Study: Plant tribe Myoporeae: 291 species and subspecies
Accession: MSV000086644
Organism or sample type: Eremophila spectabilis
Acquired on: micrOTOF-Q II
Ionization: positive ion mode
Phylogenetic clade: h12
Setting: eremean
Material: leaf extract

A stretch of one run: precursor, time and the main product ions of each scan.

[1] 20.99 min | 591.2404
mz_values = [317.1972, 299.2048, 177.1604, 204.1844, 203.1661, 305.1727, 333.2313, 301.2049, 531.2366, 219.1761];
intensity_values = [100, 99, 89, 79, 70, 70, 68, 67, 65, 61];

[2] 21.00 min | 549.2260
mz_values = [329.0609, 330.0658, 331.0744, 315.0779, 549.2289, 177.1296, 331.2078, 292.2080, 328.8790, 316.2439];
intensity_values = [100, 32, 19, 11, 11, 10, 5, 5, 4, 4];

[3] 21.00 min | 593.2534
mz_values = [591.2551, 305.1815, 591.4295, 165.1213, 273.2422, 357.3018, 203.1870, 151.1132, 201.1897, 357.2435];
intensity_values = [100, 23, 20, 15, 14, 13, 13, 13, 13, 12];

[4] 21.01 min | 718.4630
mz_values = [365.2289, 333.2052, 366.2312, 347.2176, 315.1958, 129.0542, 330.2129, 319.2202, 718.4690, 334.2145];
intensity_values = [100, 50, 26, 16, 16, 15, 11, 10, 10, 10];

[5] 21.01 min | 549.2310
mz_values = [329.0650, 330.0709, 331.0746, 315.0797, 297.1932, 220.1706, 221.2038, 109.0892, 219.1714];
intensity_values = [100, 31, 17, 10, 6, 6, 5, 5, 5];

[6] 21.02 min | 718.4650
mz_values = [365.2289, 333.2014, 366.2263, 315.1908, 319.2249, 287.2041, 297.1713, 334.2039, 203.1427, 329.1993];
intensity_values = [100, 68, 22, 18, 14, 12, 12, 12, 10, 10];

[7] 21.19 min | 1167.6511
mz_values = [593.2709, 594.2723, 595.2772, 594.4322];
intensity_values = [100, 49, 13, 3];

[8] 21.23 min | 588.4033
mz_values = [219.1715, 299.2019, 317.2053, 237.1840, 201.1637, 159.1154, 220.1808, 300.2093, 335.2210, 177.1595];
intensity_values = [100, 60, 59, 56, 29, 18, 14, 13, 13, 12];

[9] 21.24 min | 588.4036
mz_values = [219.1728, 237.1839, 317.2070, 299.1983, 553.3811, 201.1597, 300.1995, 318.2132, 281.1847, 271.2054];
intensity_values = [100, 62, 43, 42, 17, 16, 14, 12, 11, 10];

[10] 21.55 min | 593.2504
mz_values = [203.1732, 348.2241, 533.2659, 269.1526, 535.2551];
intensity_values = [100, 88, 84, 75, 75];

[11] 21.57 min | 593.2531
mz_values = [533.2524, 534.2697, 533.3314, 219.1670, 305.1544, 317.1227, 297.1873, 203.1764];
intensity_values = [100, 55, 45, 38, 32, 31, 28, 27];

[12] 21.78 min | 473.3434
mz_values = [217.1559, 437.3366, 455.3499, 438.3506, 203.1751, 191.1780, 221.1897, 419.3214, 219.2069, 219.1696];
intensity_values = [100, 37, 25, 20, 19, 16, 16, 14, 13, 13];

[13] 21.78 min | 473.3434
mz_values = [217.1571, 455.3398, 437.3310, 218.1616, 219.1726, 419.3485, 235.1712, 221.1913, 189.1647, 438.3320];
intensity_values = [100, 31, 28, 24, 21, 15, 14, 11, 11, 11];

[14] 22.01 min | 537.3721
mz_values = [221.1884, 222.1953, 315.0803, 283.2078, 203.1809, 189.1641, 300.2091, 219.1714, 253.1700, 317.0698];
intensity_values = [100, 22, 17, 12, 11, 9, 9, 8, 8, 8];

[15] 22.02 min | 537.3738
mz_values = [221.1873, 222.1904, 203.1741, 315.0792, 283.2082, 317.2054, 241.1515, 299.1852, 161.1239, 189.1615];
intensity_values = [100, 25, 13, 9, 8, 7, 6, 6, 6, 6];

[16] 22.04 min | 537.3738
mz_values = [221.1895, 222.1906, 203.1773, 159.1121, 299.2000, 209.1357, 189.1666, 243.1901, 189.0837, 201.1537];
intensity_values = [100, 21, 11, 7, 6, 6, 5, 5, 5, 5];

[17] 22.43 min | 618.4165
mz_values = [365.2294, 333.2050, 315.1928, 203.1420, 347.2208, 129.0544, 297.1810, 329.2086, 307.1872, 287.1961];
intensity_values = [100, 91, 77, 39, 39, 38, 33, 32, 30, 28];

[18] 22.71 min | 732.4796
mz_values = [365.2280, 333.2046, 366.2321, 315.1866, 129.0559, 334.2061, 307.1900, 291.1989, 283.2042, 297.1820];
intensity_values = [100, 42, 22, 21, 21, 20, 14, 14, 11, 11];

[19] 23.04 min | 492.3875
mz_values = [191.1775, 219.1714, 237.1802, 220.1749, 201.1629, 238.1839, 203.1796, 159.1146, 221.1896, 192.1893];
intensity_values = [100, 97, 42, 17, 17, 12, 12, 12, 11, 11];

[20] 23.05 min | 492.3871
mz_values = [219.1731, 191.1780, 237.1850, 192.1798, 220.1758, 201.1617, 221.1856, 203.1781, 202.1666, 238.1883];
intensity_values = [100, 83, 37, 16, 15, 15, 12, 10, 9, 9];

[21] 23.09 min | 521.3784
mz_values = [203.1790, 95.0851, 204.1834, 147.1135, 209.1263, 283.1992, 123.1151, 139.0717, 109.1016, 189.1578];
intensity_values = [100, 28, 25, 24, 21, 20, 11, 11, 11, 10];

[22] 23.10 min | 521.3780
mz_values = [203.1780, 204.1793, 119.0860, 95.0863, 139.0743, 209.1471, 133.0997, 147.1157, 301.2093, 159.1160];
intensity_values = [100, 20, 16, 10, 10, 10, 9, 9, 8, 8];

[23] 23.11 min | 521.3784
mz_values = [203.1779, 204.1791, 147.1142, 119.0865, 223.1455, 265.1960, 95.0869, 105.0698, 209.1328, 159.1128];
intensity_values = [100, 16, 13, 12, 11, 11, 10, 6, 6, 6];

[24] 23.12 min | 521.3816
mz_values = [203.1783, 119.0857, 209.1360, 204.1855, 147.1162, 266.1859, 223.1505, 265.1852, 283.2001, 139.0754];
intensity_values = [100, 17, 14, 13, 9, 9, 8, 7, 7, 6];

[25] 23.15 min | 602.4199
mz_values = [299.1992, 281.1875, 300.1990, 317.2055, 331.2222, 313.2099, 223.1489, 282.1872, 187.1459, 314.2187];
intensity_values = [100, 57, 33, 30, 29, 23, 13, 13, 12, 10];

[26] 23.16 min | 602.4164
mz_values = [299.2016, 281.1885, 331.2223, 300.1983, 157.0987, 223.1442, 282.1893, 317.2094, 313.2197, 129.0510];
intensity_values = [100, 62, 28, 22, 21, 15, 14, 14, 12, 10];

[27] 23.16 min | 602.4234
mz_values = [299.1965, 281.1910, 157.1014, 300.2051, 331.2292, 313.2145, 317.2118, 187.1505, 282.1987, 223.1414];
intensity_values = [100, 67, 34, 23, 21, 18, 14, 13, 12, 12];

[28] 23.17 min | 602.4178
mz_values = [299.1977, 281.1860, 300.1979, 317.2081, 157.1038, 331.2231, 187.1493, 282.1911, 313.2155, 223.1499];
intensity_values = [100, 65, 23, 19, 16, 15, 14, 12, 12, 11];

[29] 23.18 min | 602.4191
mz_values = [299.1985, 281.1856, 331.2226, 300.1990, 263.1796, 223.1478, 282.1891, 157.1010, 313.2096, 317.2058];
intensity_values = [100, 62, 20, 20, 17, 16, 15, 15, 15, 14];

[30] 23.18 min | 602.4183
mz_values = [299.1978, 281.1879, 157.1001, 331.2219, 300.2026, 313.2103, 317.2085, 223.1429, 282.1964, 187.1451];
intensity_values = [100, 64, 20, 19, 19, 17, 14, 12, 11, 10];

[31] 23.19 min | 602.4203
mz_values = [299.1985, 281.1880, 331.2255, 157.1004, 300.1991, 317.2125, 313.2154, 282.1910, 263.1790, 223.1478];
intensity_values = [100, 59, 20, 19, 18, 16, 16, 15, 13, 12];

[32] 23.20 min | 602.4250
mz_values = [299.1976, 281.1884, 331.2269, 300.2025, 157.1004, 282.1915, 317.2153, 223.1452, 313.2101, 187.1463];
intensity_values = [100, 53, 23, 20, 18, 15, 13, 12, 11, 10];

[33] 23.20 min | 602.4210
mz_values = [299.1978, 281.1893, 300.2000, 331.2248, 223.1477, 157.1031, 282.1931, 317.2047, 313.2158, 263.1748];
intensity_values = [100, 51, 23, 21, 18, 18, 15, 12, 11, 11];

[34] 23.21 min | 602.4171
mz_values = [299.1986, 281.1872, 300.1989, 313.2110, 157.0991, 331.2278, 223.1501, 282.1880, 317.2076, 187.1473];
intensity_values = [100, 48, 23, 17, 16, 15, 14, 13, 12, 8];

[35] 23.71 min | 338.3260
mz_values = [97.1010, 69.0690, 71.0839, 81.0689, 83.0861, 111.1153, 95.0853, 114.0930, 121.0985, 135.1173];
intensity_values = [100, 78, 66, 52, 45, 44, 42, 40, 33, 26];

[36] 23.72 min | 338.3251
mz_values = [83.0850, 97.1004, 69.0699, 71.0860, 111.1159, 100.0755, 95.0832, 114.0919, 109.0987, 81.0708];
intensity_values = [100, 71, 60, 44, 42, 37, 37, 37, 34, 31];

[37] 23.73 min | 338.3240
mz_values = [83.0857, 97.1001, 69.0700, 114.0908, 111.1165, 100.0745, 71.0852, 109.1004, 81.0680, 95.0847];
intensity_values = [100, 69, 61, 49, 44, 43, 38, 38, 35, 32];

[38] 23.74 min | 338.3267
mz_values = [83.0854, 97.0994, 69.0689, 114.0903, 71.0846, 121.1013, 95.0867, 111.1166, 100.0747, 109.1007];
intensity_values = [100, 63, 50, 46, 39, 34, 33, 30, 27, 27];

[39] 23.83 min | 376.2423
mz_values = [302.1836, 293.1903, 292.2009, 209.1190, 275.1811, 165.0802, 294.2135];
intensity_values = [100, 99, 74, 38, 37, 36, 32];

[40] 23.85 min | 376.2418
mz_values = [302.1828, 292.1934, 293.1800, 201.2034, 219.1350];
intensity_values = [100, 83, 65, 52, 49];

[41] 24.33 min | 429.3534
mz_values = [411.3629, 81.0737, 111.1136, 393.3329, 83.0815, 121.1016, 178.1147, 105.0816, 149.1213, 145.0943];
intensity_values = [100, 64, 55, 48, 42, 33, 30, 29, 29, 29];

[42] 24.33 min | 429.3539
mz_values = [411.3559, 81.0692, 393.3510, 95.0828, 175.1029, 145.0949, 135.1159, 412.3545, 123.1171, 163.1516];
intensity_values = [100, 86, 74, 70, 53, 52, 49, 44, 40, 39];

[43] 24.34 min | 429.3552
mz_values = [411.3556, 133.0979, 81.0670, 412.3643, 175.1092, 163.1080, 393.3407, 95.0849, 109.0970, 189.1281];
intensity_values = [100, 56, 48, 43, 41, 40, 40, 39, 38, 32];

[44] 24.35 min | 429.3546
mz_values = [411.3560, 393.3420, 81.0706, 95.0817, 159.1154, 175.1098, 163.1509, 157.0930, 211.1718, 176.1153];
intensity_values = [100, 79, 69, 68, 68, 59, 55, 47, 47, 46];

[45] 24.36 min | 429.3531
mz_values = [411.3560, 95.0834, 123.1167, 81.0702, 412.3531, 71.0866, 175.1089, 109.1016, 412.4017, 149.1348];
intensity_values = [100, 73, 66, 62, 45, 42, 41, 38, 38, 35];

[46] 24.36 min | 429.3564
mz_values = [411.3583, 109.0991, 175.1077, 135.1130, 393.3435, 95.0823, 81.0730, 137.1325, 123.1193, 133.1024];
intensity_values = [100, 58, 52, 52, 44, 40, 35, 35, 33, 29];

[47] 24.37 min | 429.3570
mz_values = [95.0845, 411.3560, 81.0702, 175.1110, 159.1170, 71.0821, 109.1021, 393.3647, 125.0577, 163.1081];
intensity_values = [100, 84, 81, 66, 62, 61, 54, 54, 39, 38];

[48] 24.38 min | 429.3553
mz_values = [411.3548, 95.0862, 81.0700, 69.0671, 109.0979, 175.1152, 412.3923, 393.3473, 85.1009, 71.0847];
intensity_values = [100, 74, 52, 51, 34, 33, 32, 31, 30, 28];

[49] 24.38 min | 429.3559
mz_values = [411.3644, 393.3463, 71.0850, 175.1069, 95.0862, 81.0665, 215.1387, 412.3549, 331.2932, 191.1794];
intensity_values = [100, 62, 58, 54, 53, 50, 44, 44, 42, 41];

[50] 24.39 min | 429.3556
mz_values = [411.3572, 95.0871, 81.0687, 109.1014, 123.1149, 157.1007, 394.3483, 233.2161, 147.1156, 161.0723];
intensity_values = [100, 59, 55, 54, 50, 46, 40, 29, 27, 27];
